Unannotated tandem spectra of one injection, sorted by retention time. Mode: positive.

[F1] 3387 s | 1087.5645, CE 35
strong (>30%): 1078.2523 930.5176 1065.9285 1048.5225 1051.0227
medium (5-30%): 615.0879

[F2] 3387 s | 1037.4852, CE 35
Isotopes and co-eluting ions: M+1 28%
strong (>30%): 1008.6912 974.6747 1021.2284 1015.7123
medium (5-30%): 613.6578 977.1538 999.2760 958.8950

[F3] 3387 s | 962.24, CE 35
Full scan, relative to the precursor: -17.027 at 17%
strong (>30%): 944.0359 946.8088 872.0983
medium (5-30%): 900.6190 733.8704

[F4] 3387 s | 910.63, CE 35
strong (>30%): 891.8602 772.2194 444.0313 856.3250 804.4108
medium (5-30%): 785.8065 579.9054 673.0125 774.0416 722.1412 795.6691 561.5356 742.5939 610.5217 682.4405 759.6375 898.3542 625.5060 875.4785 892.8369 730.1454 848.7631 881.4186 779.2438 817.3061 731.3765 815.1291 569.6399 792.1273
weak (<5%): 871.8233 527.6939 801.2005 869.5251 813.0875 874.8246 586.6949

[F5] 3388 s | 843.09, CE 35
strong (>30%): 798.9641 523.6431 501.3337 825.5175 716.5114

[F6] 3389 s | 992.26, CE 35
strong (>30%): 376.2798 742.3693 921.7234 658.5844 870.4146 776.6678
medium (5-30%): 749.3148 693.4308 915.3264 724.2921 441.2722 925.6315 932.0370 609.7273

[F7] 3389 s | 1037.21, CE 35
strong (>30%): 1001.8938 547.1409 966.9185
medium (5-30%): 959.0515 957.6238 916.5503 563.5320
weak (<5%): 989.1696

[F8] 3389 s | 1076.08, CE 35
strong (>30%): 1035.2771 1054.5330 1053.0912 1056.3066 863.3459
medium (5-30%): 754.3617 897.7360 997.3225 861.0593 941.1600 625.4841 962.6394 672.5399 785.8857 725.8358 1041.8309 953.1234 1058.3323 898.7090 889.0291 548.6462 1015.6157 825.9707 731.6141 682.3718 576.8954 730.7554 791.9272 900.3843 995.6052 742.2950 690.2260 964.5431 984.6426 981.0038 1048.8279

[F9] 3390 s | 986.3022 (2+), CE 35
strong (>30%): 1917.3654 1915.0870 1960.9166
medium (5-30%): 1937.5018 1913.6428 1952.7595 1090.4878 1016.3452 1061.2444 1108.9574 1948.9750 1010.7084 1012.8752 969.5413 970.9424 846.9333 1884.3582 994.2057 1969.3126 1951.5222 1148.6401 1150.7554 1967.6666 1932.7592 1113.7035 1941.7535 1947.9431 964.0375 1152.7152 950.0145 1970.8817 1103.7881 1930.6149 1072.5798 1220.7246 1953.5945

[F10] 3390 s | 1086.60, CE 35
strong (>30%): 1067.0997 986.8979 488.0817 512.2441
medium (5-30%): 958.5784 1066.0884 344.8631 597.3878

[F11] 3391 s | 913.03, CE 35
strong (>30%): 867.7399 604.4446 528.2892 842.9152 849.1667 829.2910 895.3096 638.4062
medium (5-30%): 636.5959 686.5095 367.7786 777.4871 830.0163 859.5572 819.4647 688.6062 642.8945 894.6896

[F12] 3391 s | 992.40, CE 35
strong (>30%): 947.8704 974.2413 870.8544 968.7379 938.7261 964.2897 731.1066 888.1056 713.5617
medium (5-30%): 672.3869 769.5055 953.9447 864.5874 923.4937 975.0269 970.9202 836.7739 954.6235 639.4855 410.9665 609.4531 952.5745 512.0701 898.9382 857.2723 364.9469 376.9981 576.2998 720.2463 853.0386 336.3452 906.5570 904.8839
weak (<5%): 457.4177 527.8383 971.9250

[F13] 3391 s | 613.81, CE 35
strong (>30%): 433.0497 569.5668 595.2837 443.0853 284.9822 515.3716 596.3602
medium (5-30%): 537.4456 451.4069 522.7260 585.3615 391.1888 549.9613 465.1747 413.0941 426.1902 247.9736 434.2283 417.1841 553.4775 499.3870

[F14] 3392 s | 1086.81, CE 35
strong (>30%): 819.0645 1029.4482 668.2289 963.0587 896.4038
medium (5-30%): 1035.4312 609.7353 988.0964

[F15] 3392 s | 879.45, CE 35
strong (>30%): 847.1423
medium (5-30%): 864.1048 766.8167 832.8120 870.5287 763.3035 842.7703 748.6786 854.6383
weak (<5%): 449.4798 829.5278

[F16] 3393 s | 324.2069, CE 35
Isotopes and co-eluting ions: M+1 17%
strong (>30%): 268.1860
weak (<5%): 212.1400

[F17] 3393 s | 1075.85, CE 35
strong (>30%): 825.8268 787.3847 885.9365 863.3016 979.6478 857.1847 1034.6411
medium (5-30%): 909.8282 754.5860 396.9515 930.8831

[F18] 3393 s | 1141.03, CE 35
strong (>30%): 1132.3873 711.1091 997.4506
medium (5-30%): 891.6885 1060.7668 615.3140

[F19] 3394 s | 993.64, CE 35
strong (>30%): 961.6255 964.3762 878.4746 936.4705 935.6853 938.6692 868.6465
medium (5-30%): 635.6304 492.3885 586.5817 843.3744 495.6683 523.0930 966.3444 665.2100
weak (<5%): 885.9255

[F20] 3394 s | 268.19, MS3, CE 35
strong (>30%): 212.0918
medium (5-30%): 252.2457

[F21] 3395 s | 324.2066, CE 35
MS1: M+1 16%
strong (>30%): 268.1440
weak (<5%): 211.9795

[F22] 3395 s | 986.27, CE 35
strong (>30%): 965.3003 969.4354
medium (5-30%): 742.7580 927.3163 870.0614 941.8027 865.2726 968.4041 966.5581 864.5807 953.4893 956.5581 743.3694 683.1958 654.4651 942.4749 898.5955 667.8861 547.8138 442.4420 954.9580 861.2194 845.2864 625.6339 563.6526 748.6410 843.5389 852.2643 719.8730
weak (<5%): 724.2181 779.4812 910.8984 806.1064 943.6478 632.9608 928.9880

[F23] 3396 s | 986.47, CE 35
strong (>30%): 959.2623 969.6431 863.6024 622.7694 937.2050 754.5901 957.6964
medium (5-30%): 870.3793 960.5422 792.5253 930.1768 776.4076 962.4294 924.6912 925.7653 437.2443 818.5944 743.2792 921.6256 614.6410 628.9880 922.2499 970.4731
weak (<5%): 884.9688 892.3920

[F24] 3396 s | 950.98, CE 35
strong (>30%): 889.1624 901.9371 919.9087 658.7016 855.1146 936.6373 911.4017 785.3992 775.4899
medium (5-30%): 697.0759 930.0103 575.3107 664.4588 739.2621 791.8000 655.5855 835.6777 559.0610 740.4564 924.5405 516.2471 908.2897 932.8879 409.2555 912.9286 819.0822 822.6317 893.2964 890.4388
weak (<5%): 886.7101

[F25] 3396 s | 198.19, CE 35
strong (>30%): 82.8979 96.9942 80.8917 113.9356 106.9925 121.0023 180.0667 99.9063 134.9829 94.9164 111.0561
medium (5-30%): 68.9752 163.0278 180.8195 152.1370 93.0583 138.1302 161.1240 79.0273 128.1331 69.9467 168.0583 71.0498 139.1031 121.9230 125.1370 123.8837
weak (<5%): 122.8803 90.9613 133.0107 66.9254

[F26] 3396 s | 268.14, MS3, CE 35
strong (>30%): 212.0409
medium (5-30%): 252.1151

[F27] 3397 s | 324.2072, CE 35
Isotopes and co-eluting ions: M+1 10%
strong (>30%): 268.1636
weak (<5%): 212.1509

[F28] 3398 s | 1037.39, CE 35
strong (>30%): 965.0363 999.8198 967.7361 959.3147 1010.0538
medium (5-30%): 623.1406 920.0590 984.8142 610.0397 820.6121 1008.4287 327.2355 924.1742 919.0591

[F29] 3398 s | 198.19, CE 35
strong (>30%): 82.8853 97.0237 106.9037 121.0007 125.0832 95.0552 68.9507 80.9591 113.9302 180.0217 128.1512 110.9749 66.9744
medium (5-30%): 93.0456 78.9735 139.1243 155.8990 135.0444 142.1191 123.0574 99.9777 95.8636 87.9546 180.8970 90.8961 138.1142 98.0645 85.1135 152.0592 175.0996 83.9222 110.0494
weak (<5%): 154.2009 108.9686

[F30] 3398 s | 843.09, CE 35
strong (>30%): 811.3694 768.7520

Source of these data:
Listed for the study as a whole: food metagenome, blank sample
Acquired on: LTQ-FT (Thermo Fisher Scientific)
Sample: food: Liquid milk; organism: food metagenome
Data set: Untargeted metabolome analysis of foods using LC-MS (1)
